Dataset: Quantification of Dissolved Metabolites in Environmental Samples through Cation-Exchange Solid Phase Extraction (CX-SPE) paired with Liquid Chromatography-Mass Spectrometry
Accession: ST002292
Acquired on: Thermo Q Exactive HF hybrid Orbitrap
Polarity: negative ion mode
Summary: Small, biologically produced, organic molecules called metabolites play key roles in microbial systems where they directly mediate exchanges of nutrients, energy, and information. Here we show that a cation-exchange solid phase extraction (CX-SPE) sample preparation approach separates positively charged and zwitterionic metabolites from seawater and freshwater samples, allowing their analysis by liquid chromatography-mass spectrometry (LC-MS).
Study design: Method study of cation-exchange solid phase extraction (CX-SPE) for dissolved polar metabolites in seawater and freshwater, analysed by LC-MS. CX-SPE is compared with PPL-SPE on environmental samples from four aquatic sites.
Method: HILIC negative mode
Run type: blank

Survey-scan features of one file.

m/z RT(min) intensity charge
177.078 5.31 2.0e5 -
146.071 5.31 2.0e5 -
173.083 5.31 2.0e5 -
162.067 5.31 2.0e5 -
134.071 5.31 1.9e5 -
174.067 5.31 1.2e5 -
204.089 5.31 1.1e5 -
69.008 5.31 1.1e5 -
151.062 5.31 9.2e4 -
117.045 5.31 8.1e4 -
152.046 5.31 7.7e4 -
115.029 5.31 7.4e4 -
172.121 5.31 7.3e4 -
228.089 5.31 6.9e4 -
137.046 5.31 6.7e4 -
243.100 5.31 6.7e4 -
140.046 5.31 6.4e4 -
147.030 5.31 6.4e4 -
138.030 5.31 6.3e4 -
203.093 5.31 6.3e4 -
84.044 5.31 6.1e4 -
108.044 5.31 4.9e4 -
254.104 5.31 4.6e4 -
172.070 5.31 4.4e4 -
104.024 5.32 1.0e5 -
94.040 5.32 5.6e4 -
229.084 5.32 5.2e4 -
119.946 5.32 4.1e4 -
201.069 5.32 3.7e4 -
117.055 5.34 1.9e5 -
167.053 5.34 1.4e5 -
212.132 5.34 7.5e4 -
228.033 5.34 5.3e4 -
250.145 5.34 4.3e4 -
198.954 5.34 4.1e4 -
184.062 5.37 1.2e5 -
133.040 5.37 1.1e5 -
210.078 5.37 1.0e5 -
156.056 5.37 1.0e5 -
119.024 5.37 9.9e4 -
191.093 5.37 8.8e4 -
176.082 5.37 6.3e4 -
155.035 5.37 6.2e4 -
117.019 5.37 6.2e4 -
199.062 5.37 4.6e4 -
137.071 5.37 3.5e4 -
168.992 5.39 5.2e4 -
212.017 5.40 6.8e4 -
96.984 5.42 2.0e5 -
183.067 5.43 1.2e5 -
119.060 5.43 1.1e5 -
216.089 5.43 9.5e4 -
239.106 5.43 7.7e4 -
158.072 5.43 6.8e4 -
237.089 5.43 6.8e4 -
131.043 5.43 5.2e4 -
158.035 5.43 4.8e4 -
155.946 5.45 4.6e4 -
292.192 5.45 4.3e4 -
201.089 5.45 4.2e4 -
255.100 5.45 4.0e4 -
100.960 5.46 4.8e4 -
147.019 5.46 4.5e4 -
136.862 5.50 4.2e4 -
239.093 5.50 4.0e4 -
88.039 5.50 3.8e4 -
187.007 5.51 2.0e5 -
66.009 5.51 1.6e5 -
96.056 5.51 1.4e5 -
167.053 5.51 1.3e5 -
265.148 5.51 7.4e4 -
228.205 5.51 4.5e4 -
212.132 5.53 6.2e4 -
94.997 5.53 5.0e4 -
124.001 5.53 3.6e4 -
87.019 5.54 3.4e4 -
61.017 5.56 7.4e4 -
171.102 5.56 6.0e4 -
103.039 5.56 3.8e4 -
134.020 5.57 1.3e5 -
134.864 5.59 7.3e4 -
247.061 5.59 4.0e4 -
95.984 5.59 3.3e4 -
110.024 5.61 9.3e4 -
110.939 5.61 4.6e4 -
117.045 5.61 3.5e4 -
61.036 5.62 6.6e4 -
202.991 5.62 6.4e4 -
227.057 5.62 4.0e4 -
241.997 5.62 3.8e4 -
193.073 5.62 3.7e4 -
135.970 5.62 3.6e4 -
122.967 5.64 1.3e5 -
168.030 5.67 4.3e4 -
79.956 5.68 1.9e5 -
122.035 5.68 1.5e5 -
61.027 5.70 6.3e4 -
124.001 5.70 4.0e4 -
261.113 5.70 3.9e4 -
61.001 5.72 2.1e5 -
